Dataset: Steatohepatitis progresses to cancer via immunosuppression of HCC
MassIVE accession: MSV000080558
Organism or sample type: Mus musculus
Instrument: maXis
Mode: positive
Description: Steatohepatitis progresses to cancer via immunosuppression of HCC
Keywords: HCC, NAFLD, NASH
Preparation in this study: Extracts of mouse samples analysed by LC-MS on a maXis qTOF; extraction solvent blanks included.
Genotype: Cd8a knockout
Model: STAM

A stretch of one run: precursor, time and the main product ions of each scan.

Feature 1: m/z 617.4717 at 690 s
m_z <- c(133.1054, 144.0662, 217.1593, 280.2645, 318.1851, 325.2012, 335.2227, 336.2232, 339.2441, 385.2463, 387.2885, 454.3316, 516.8098, 581.4538, 601.4834, 604.0432, 614.4495, 614.4868, 615.4134, 615.4612, 615.5237, 617.4764)
y <- c(34, 39, 37, 32, 33, 33, 66, 44, 31, 38, 32, 36, 32, 38, 51, 54, 146, 64, 166, 584, 68, 999)

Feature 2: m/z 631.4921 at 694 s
m_z <- c(81.0689, 95.0826, 125.0985, 135.1166, 173.1338, 180.1889, 201.1600, 203.1340, 211.0938, 233.1880, 279.2358, 295.0909, 371.1009, 404.2167, 539.4530, 542.4617, 625.1849, 628.4609, 629.3970, 629.4702, 629.5242, 631.4918)
y <- c(65, 83, 62, 78, 76, 60, 91, 62, 63, 65, 76, 98, 99, 72, 63, 63, 62, 211, 129, 400, 65, 999)

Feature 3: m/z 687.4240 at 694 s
m_z <- c(145.1013, 173.0681, 183.1117, 186.1389, 195.1464, 209.1749, 224.2428, 250.1669, 268.1109, 355.2621, 373.2812, 411.1790, 412.1921, 550.5121, 629.4942, 683.5016, 684.4401, 684.6567, 685.4353, 685.5386, 685.5833, 687.4238)
y <- c(47, 34, 36, 36, 36, 41, 55, 54, 38, 200, 57, 56, 51, 36, 46, 57, 49, 40, 999, 122, 85, 568)

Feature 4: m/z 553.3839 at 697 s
m_z <- c(142.9411, 163.1589, 214.1576, 217.0845, 272.2130, 275.1306, 275.1674, 347.3104, 387.3326, 412.4040, 438.0512, 511.2806, 512.2889, 515.5384, 517.4765, 527.9950, 533.4559, 536.4282, 537.0038, 550.6335, 551.3983, 553.3815)
y <- c(30, 26, 74, 28, 29, 30, 28, 26, 35, 26, 27, 77, 33, 35, 25, 26, 31, 26, 44, 42, 55, 999)

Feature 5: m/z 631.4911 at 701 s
m_z <- c(119.0879, 173.1185, 187.1459, 246.9414, 261.2285, 264.2084, 295.2415, 317.2379, 371.1001, 377.2755, 413.3446, 442.4289, 495.4350, 515.4756, 613.4858, 617.3814, 628.4258, 628.4891, 629.3832, 629.4526, 629.4788, 631.4954)
y <- c(81, 64, 75, 64, 107, 65, 68, 62, 68, 56, 57, 57, 97, 65, 102, 73, 140, 56, 91, 339, 369, 999)

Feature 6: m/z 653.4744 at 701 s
m_z <- c(81.0675, 149.0961, 164.9155, 169.0516, 175.1513, 242.8637, 260.1006, 281.1943, 310.1858, 374.2558, 376.2562, 526.4739, 632.4406, 633.5014, 635.5209, 650.4065, 650.4545, 650.5131, 650.5766, 651.4520, 651.5090, 653.4728)
y <- c(42, 39, 33, 41, 48, 30, 39, 37, 36, 50, 65, 39, 30, 39, 38, 42, 32, 66, 37, 57, 112, 999)

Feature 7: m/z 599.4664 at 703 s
m_z <- c(109.1005, 115.0893, 124.0927, 247.1306, 302.2411, 305.1965, 316.1984, 317.2030, 321.2578, 415.3624, 425.3428, 561.2781, 561.5041, 581.4275, 581.4564, 583.4824, 585.4813, 596.5244, 597.3007, 597.3735, 597.4478, 599.4627)
y <- c(27, 56, 22, 28, 18, 16, 46, 22, 20, 16, 18, 17, 22, 24, 30, 34, 25, 40, 16, 40, 912, 999)

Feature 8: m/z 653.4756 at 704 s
m_z <- c(179.1125, 205.0910, 210.1122, 217.9164, 236.1343, 251.2384, 374.2427, 376.2610, 377.2632, 378.2613, 445.3667, 505.4391, 552.6368, 570.2260, 633.4925, 635.5642, 650.4786, 650.5138, 650.5594, 651.4606, 651.4976, 653.4727)
y <- c(43, 47, 47, 42, 48, 45, 193, 148, 81, 41, 45, 40, 52, 40, 52, 46, 42, 49, 43, 82, 64, 999)

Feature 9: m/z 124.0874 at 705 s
m_z <- c(123.0553, 123.0922, 124.0390, 124.0873)
y <- c(50, 47, 159, 999)

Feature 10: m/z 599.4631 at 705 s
m_z <- c(149.0935, 173.1324, 237.1736, 247.1442, 251.2050, 279.2354, 281.1972, 292.2708, 316.2016, 513.4575, 517.3680, 581.4501, 582.4092, 583.4730, 584.4935, 596.3262, 596.3926, 596.4331, 596.5242, 597.3104, 597.4509, 599.4634)
y <- c(17, 21, 20, 17, 18, 33, 20, 17, 31, 19, 18, 22, 19, 34, 18, 18, 27, 31, 23, 20, 702, 999)

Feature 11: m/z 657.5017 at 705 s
m_z <- c(173.1236, 179.1143, 187.1443, 216.1841, 221.1521, 308.2249, 319.1812, 340.2686, 376.2586, 377.2619, 381.1638, 411.2621, 581.4337, 619.5317, 640.4694, 652.5944, 653.9340, 654.4769, 655.4174, 655.4912, 655.5680, 657.5029)
y <- c(43, 35, 38, 34, 35, 45, 40, 35, 236, 52, 154, 34, 36, 45, 37, 36, 50, 384, 62, 925, 55, 999)

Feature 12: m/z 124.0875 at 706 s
m_z <- c(83.0567, 124.0883)
y <- c(48, 999)
